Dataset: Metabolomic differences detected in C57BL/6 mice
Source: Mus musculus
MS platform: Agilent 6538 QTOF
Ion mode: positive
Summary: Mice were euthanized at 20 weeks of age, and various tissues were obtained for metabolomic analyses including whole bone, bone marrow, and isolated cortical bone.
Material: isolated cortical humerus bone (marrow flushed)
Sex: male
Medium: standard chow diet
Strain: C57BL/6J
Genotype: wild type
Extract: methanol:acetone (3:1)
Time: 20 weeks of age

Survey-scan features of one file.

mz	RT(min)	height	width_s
357.255	1.01	1.6e4	5
642.503	1.01	1.6e4	7
330.192	1.01	1.6e4	7
463.296	1.01	1.6e4	4
741.426	1.01	1.5e4	4
107.081	1.01	1.3e4	7
509.284	1.01	1.3e4	4
447.283	1.01	1.3e4	4
526.426	1.01	1.3e4	5
361.229	1.01	1.3e4	12
309.226	1.01	1.2e4	7
508.327	1.01	1.2e4	5
785.461	1.01	1.1e4	5
807.416	1.01	1.1e4	5
397.195	1.01	1.1e4	5
867.371	1.01	1.1e4	12
686.534	1.01	1.0e4	8
883.377	1.01	9.6e3	5
274.271	1.01	9.5e3	5
353.223	1.01	8.9e3	5
502.369	1.01	8.3e3	5
669.410	1.03	2.3e6	7
620.428	1.03	1.2e6	5
124.086	1.03	5.3e5	7
438.187	1.03	3.5e5	10
245.133	1.03	3.2e5	7
683.421	1.03	1.4e5	7
641.358	1.03	1.2e5	7
676.493	1.03	8.9e4	7
727.449	1.03	8.2e4	10
678.466	1.03	7.1e4	7
706.497	1.03	6.6e4	7
100.109	1.03	5.8e4	10
632.467	1.03	5.6e4	10
437.307	1.03	4.5e4	10
735.321	1.03	4.5e4	11
150.123	1.03	4.5e4	7
692.598	1.03	4.4e4	8
588.436	1.03	3.7e4	14
544.411	1.03	3.2e4	12
313.233	1.03	2.2e4	7
148.110	1.03	2.1e4	7
647.432	1.03	2.1e4	5
500.384	1.03	2.1e4	8
409.171	1.03	2.0e4	10
714.552	1.03	1.8e4	12
162.123	1.03	1.7e4	8
590.226	1.03	1.2e4	10
456.361	1.03	1.2e4	7
203.001	1.03	1.1e4	7
393.219	1.03	1.0e4	11
111.088	1.03	9.5e3	10
386.216	1.03	9.3e3	4
226.152	1.03	9.3e3	10
702.527	1.03	8.9e3	12
688.513	1.03	8.4e3	37
664.453	1.05	1.2e6	8
289.155	1.05	4.6e5	10
685.386	1.05	1.5e5	8
136.110	1.05	1.2e5	10
720.515	1.05	1.0e5	7
489.298	1.05	3.4e4	16
751.316	1.05	2.5e4	10
137.110	1.05	2.0e4	7
267.175	1.05	2.0e4	14
284.203	1.05	2.0e4	8
716.441	1.05	1.8e4	11
505.172	1.05	1.7e4	11
549.201	1.05	1.5e4	8
371.159	1.05	1.0e4	5
699.397	1.05	9.8e3	7
184.094	1.05	8.6e3	7
122.095	1.07	4.2e5	11
722.495	1.07	4.8e4	12
333.144	1.07	2.0e4	10
134.093	1.07	1.4e4	8
808.572	1.07	1.3e4	14
495.146	1.07	1.1e4	10
102.127	1.10	4.2e5	14
453.164	1.10	6.6e4	18
764.539	1.10	4.8e4	11
743.425	1.10	9.7e3	11
713.437	1.12	1.0e6	12
708.476	1.12	6.4e5	11
729.410	1.12	1.3e5	11
312.230	1.12	1.0e5	14
231.117	1.12	1.9e4	11
313.239	1.12	1.6e4	10
736.623	1.14	3.9e4	8
534.379	1.14	9.4e3	11
628.336	1.16	2.2e5	12
588.208	1.16	8.1e3	14
560.539	1.19	1.6e4	11
597.328	1.21	4.9e4	14
766.521	1.21	2.7e4	18
176.025	1.21	1.6e4	18
773.431	1.23	6.1e4	11
794.551	1.23	4.1e4	35
243.117	1.23	2.5e4	12
757.573	1.23	1.4e4	18
108.077	1.25	1.7e4	29
775.444	1.25	1.1e4	12
752.623	1.25	8.6e3	16
780.536	1.28	6.7e5	14
605.438	1.28	5.3e5	11
604.540	1.28	8.4e4	11
175.150	1.30	8.6e4	23
267.056	1.30	2.1e4	16
114.088	1.30	1.3e4	27
628.493	1.30	1.1e4	11
732.542	1.30	8.7e3	29
176.150	1.30	8.2e3	22
648.459	1.32	2.4e6	8
192.155	1.32	1.7e6	25
174.143	1.32	8.5e5	23
156.135	1.32	1.1e5	26
662.473	1.32	9.8e4	8
356.256	1.32	9.0e4	15
116.102	1.32	7.3e4	25
262.196	1.32	4.2e4	23
444.272	1.32	2.9e4	16
298.220	1.32	1.4e4	12
134.113	1.35	4.6e4	23
275.107	1.35	2.6e4	19
400.250	1.35	2.6e4	16
810.551	1.35	1.3e4	35
642.503	1.35	9.0e3	14
374.254	1.35	8.9e3	8
824.562	1.37	4.0e5	12
321.123	1.37	1.3e5	20
706.497	1.37	8.8e4	11
838.573	1.37	3.9e4	12
337.123	1.37	3.6e4	18
810.541	1.37	1.3e4	20
377.173	1.37	1.2e4	22
326.210	1.37	1.1e4	16
692.488	1.39	1.6e6	12
817.457	1.39	4.3e4	38
683.421	1.39	4.2e4	11
319.132	1.39	4.0e4	25
311.198	1.39	1.4e4	18
619.268	1.39	1.2e4	19
533.101	1.39	1.0e4	19
699.397	1.39	9.1e3	8
669.410	1.41	8.1e5	10
664.453	1.41	6.3e5	10
685.386	1.41	1.4e5	10
678.466	1.41	3.4e4	12
342.244	1.41	1.7e4	12
303.135	1.41	1.2e4	20
333.182	1.44	4.4e4	18
488.298	1.44	2.0e4	19
287.059	1.44	1.3e4	19
192.020	1.44	1.2e4	29
370.235	1.44	1.2e4	16
215.139	1.46	7.9e4	57
555.085	1.46	1.5e4	16
421.196	1.46	1.5e4	18
750.525	1.48	5.7e4	19
284.179	1.48	2.0e4	27
882.602	1.48	1.4e4	22
287.053	1.48	1.3e4	15
347.164	1.48	1.3e4	15
736.510	1.50	8.6e5	19
289.036	1.50	6.7e4	30
727.449	1.50	6.1e4	11
722.495	1.50	3.9e4	11
440.060	1.50	1.1e4	19
385.137	1.50	1.1e4	16
743.425	1.50	9.6e3	14
854.571	1.50	8.5e3	20
713.437	1.53	9.8e5	11
708.476	1.53	5.4e5	11
729.410	1.53	1.2e5	12
174.010	1.55	2.8e4	25
195.117	1.55	1.3e4	25
868.586	1.57	7.9e4	25
386.230	1.57	1.2e4	23
377.207	1.57	8.2e3	12
840.558	1.60	6.4e4	40
861.487	1.60	2.4e4	16
581.354	1.60	1.2e4	14
771.478	1.64	6.5e4	14
465.222	1.64	1.7e4	19
767.523	1.64	1.3e4	16
391.188	1.64	1.3e4	16
173.076	1.66	3.1e4	25
757.458	1.69	9.1e5	12
752.509	1.69	3.4e5	16
773.440	1.69	8.0e4	8
257.097	1.71	9.3e3	38
217.097	1.80	9.1e5	15
435.215	1.80	1.3e4	16
810.551	1.82	1.5e4	10
509.252	1.82	1.4e4	22
838.583	1.82	1.3e4	25
796.533	1.85	1.5e5	38
815.500	1.85	5.5e4	15
884.587	1.85	2.2e4	26
801.487	1.87	7.2e5	14
